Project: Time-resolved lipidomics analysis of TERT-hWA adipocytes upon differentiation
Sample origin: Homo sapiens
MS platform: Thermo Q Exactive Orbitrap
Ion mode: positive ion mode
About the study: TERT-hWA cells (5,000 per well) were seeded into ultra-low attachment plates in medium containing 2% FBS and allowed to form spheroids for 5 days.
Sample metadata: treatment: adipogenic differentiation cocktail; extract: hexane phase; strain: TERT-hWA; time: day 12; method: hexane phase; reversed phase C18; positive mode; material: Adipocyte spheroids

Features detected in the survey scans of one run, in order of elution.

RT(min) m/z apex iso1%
17.08 818.7228 7.9e6 54
17.08 811.6209 4.7e6 56
17.08 840.7641 8.0e5 52
17.08 874.7863 7.9e5 57
17.08 804.7070 7.4e5 55
17.08 863.6347 4.7e5 55
17.08 860.7708 4.4e5 70
17.08 845.7193 4.3e5 48
17.13 865.7690 1.1e6 -
17.13 890.7811 9.6e5 64
17.13 895.7368 6.5e5 57
17.17 866.7232 1.6e6 55
17.17 871.6785 5.5e5 68
17.22 764.6770 3.2e7 52
17.26 738.6613 1.2e7 52
17.26 769.6320 1.1e7 49
17.26 743.6167 4.4e6 48
17.26 785.6060 2.5e6 55
17.26 794.7131 6.7e5 23
17.31 840.7075 1.2e6 58
17.31 759.5905 9.1e5 48
17.31 845.6634 4.9e5 60
17.35 816.7078 5.1e6 57
17.35 752.6773 9.1e5 -
17.40 821.6633 2.1e6 56
17.40 837.6388 6.1e5 54
17.44 880.7181 9.2e5 64
17.49 892.7398 2.8e6 61
17.49 712.6460 2.2e6 50
17.49 897.6952 1.5e6 63
17.49 847.6797 1.4e6 -
17.49 717.6013 9.2e5 47
17.49 885.6707 4.1e5 65
17.53 913.6694 5.8e5 68
17.62 804.7087 1.4e6 53
17.62 809.6642 8.1e5 52
17.67 866.7245 1.6e6 62
17.67 871.6801 1.1e6 63
17.67 887.6531 4.7e5 58
17.71 778.6933 1.4e6 51
17.76 783.6487 8.0e5 54
17.80 413.2667 1.7e6 -
17.80 301.1413 1.1e6 17
17.80 752.6777 8.8e5 54
17.80 757.6331 5.7e5 50
17.80 335.1256 4.5e5 -
17.80 569.4342 4.0e5 38
17.89 894.7549 2.8e6 63
17.89 899.7110 1.8e6 62
17.89 915.6855 6.4e5 67
17.94 873.6952 3.1e6 59
17.94 889.6694 1.0e6 63
17.94 488.8732 4.4e5 -
17.94 863.6544 4.3e5 58
17.98 848.6828 8.2e5 -
17.98 273.1675 6.0e5 -
18.07 823.6776 3.0e7 57
18.07 839.6512 5.8e6 55
18.07 842.7224 4.6e6 65
18.07 888.8005 1.5e6 66
18.07 866.7786 4.7e5 48
18.07 959.6499 4.1e5 67
18.07 934.8101 3.9e5 57
18.11 818.7235 3.2e8 57
18.11 846.7522 1.5e7 59
18.11 902.8159 2.7e6 65
18.11 547.4722 1.9e6 42
18.11 891.6662 1.7e6 49
18.11 832.7382 1.6e6 57
18.11 874.7862 1.1e6 57
18.11 860.7714 6.7e5 63
18.11 881.6341 4.9e5 65
18.11 1027.6433 4.1e5 55
18.21 982.7264 5.4e5 86
18.25 822.7413 2.3e6 21
18.25 792.6316 2.2e6 48
18.25 792.6485 1.6e6 54
18.25 865.6472 1.5e6 57
18.25 521.4567 1.3e6 46
18.25 792.8067 8.6e5 34
18.25 849.7696 7.2e5 -
18.25 897.7591 5.9e5 -
18.25 775.6821 5.4e5 52
18.25 855.6203 5.3e5 53
18.29 792.7081 3.3e8 54
18.29 797.6625 2.5e7 55
18.29 813.6365 4.0e6 57
18.29 876.8007 2.5e6 67
18.29 862.7847 1.4e6 70
18.29 519.4409 9.3e5 37
18.29 549.4874 7.9e5 39
18.29 933.6368 3.9e5 55
18.34 766.6926 5.4e7 51
18.34 844.7381 2.8e7 57
18.34 868.7383 1.1e7 61
18.39 771.6478 5.9e6 52
18.39 873.6940 1.2e6 58
18.39 850.7840 6.4e5 50
18.43 740.6767 3.3e6 50
18.43 787.6220 1.0e6 55
18.48 745.6321 5.9e5 46
18.52 920.7698 2.2e6 69
18.57 925.7251 5.9e5 73
18.65 832.7389 6.5e6 57
18.65 849.6939 4.2e6 59
18.65 837.6942 1.9e6 54
18.65 865.6688 1.1e6 62
18.65 853.6683 4.3e5 54
18.65 861.7732 3.9e5 -
18.70 894.7544 1.5e7 62
18.70 899.7096 4.9e6 63
18.70 915.6835 1.7e6 62
18.79 806.7239 8.5e6 56
18.79 811.6791 3.2e6 53
18.79 827.6533 7.3e5 53
18.83 891.6837 7.2e5 56
18.83 566.8895 4.1e5 -
18.83 324.2169 4.0e5 23
18.88 780.7084 1.6e6 52
18.88 1072.7397 1.3e6 82
18.88 413.2663 1.3e6 27
18.88 362.9262 1.2e6 6
18.88 301.1410 8.9e5 18
18.88 294.9389 6.4e5 -
18.88 785.6634 6.4e5 52
18.88 498.9015 6.4e5 9
18.88 436.3423 6.2e5 -
18.88 420.8851 5.6e5 -
18.88 488.8726 4.2e5 -
18.92 922.7848 2.5e6 64
18.92 927.7410 1.1e6 63
18.92 430.9139 1.0e6 -
18.92 858.7541 8.4e5 63
18.92 352.8974 5.8e5 -
18.97 917.6999 8.8e5 67
19.01 901.7251 3.6e6 62
19.06 896.7694 2.5e7 63
19.06 867.6825 4.6e6 59
19.06 875.7096 2.7e6 57
19.06 925.8027 7.1e5 38
19.06 884.7718 4.7e5 -
19.10 870.7535 2.6e7 62
19.10 851.7088 2.6e7 60
19.10 874.7836 1.2e7 58
19.10 846.8393 2.4e6 51
19.10 846.6879 1.9e6 55
19.10 916.8328 1.5e6 64
19.10 860.7677 1.4e6 -
19.10 902.8157 1.1e6 70
19.10 846.8637 7.3e5 -
19.10 888.8024 6.4e5 66
19.10 909.6682 4.8e5 72
19.10 987.6808 4.5e5 62
19.10 846.6225 4.1e5 -
19.15 846.7547 3.5e8 58
19.15 930.8477 2.8e6 62
19.15 919.6962 1.8e6 56
19.15 575.5035 1.3e6 42
19.15 1130.8169 6.0e5 93
19.19 354.2851 5.8e5 20
19.28 850.7718 3.1e6 -
19.28 877.8021 9.2e5 -
19.28 821.6157 7.0e5 -
19.28 883.6548 6.9e5 54
19.33 820.7397 1.0e9 56
19.33 825.6931 3.4e7 58
19.33 549.4881 5.1e6 38
19.33 841.6671 4.4e6 48
19.33 904.8315 4.2e6 62
19.33 893.6803 3.0e6 57
19.33 547.4724 3.0e6 43
19.33 890.8183 2.1e6 64
19.33 803.7111 1.0e6 49
19.33 961.6618 5.9e5 57
19.33 1029.6606 5.2e5 51
19.33 936.8175 4.8e5 57
19.33 821.0239 4.4e5 64
19.37 872.7688 2.0e7 61
19.42 523.4726 9.1e5 28
19.42 851.7805 6.1e5 -
19.42 802.6883 4.1e5 -
19.46 794.7240 2.2e8 55
19.46 521.4565 1.4e6 48
19.46 795.6499 7.7e5 -
19.46 795.8048 7.0e5 -
19.46 795.6672 6.0e5 -
19.51 799.6786 1.2e7 55
19.51 878.8161 1.4e6 57
19.51 864.8027 9.3e5 56
19.55 815.6532 1.6e6 52
19.55 948.8020 5.5e5 74
19.55 846.8378 5.1e5 -
19.60 768.7079 1.7e7 53
19.64 860.7689 7.3e6 61
19.64 852.7119 4.6e6 32
19.64 773.6637 1.6e6 52
19.64 867.6837 1.4e6 -
19.68 865.7246 1.0e6 60
19.73 922.7850 4.4e6 67
19.73 927.7405 8.5e5 57
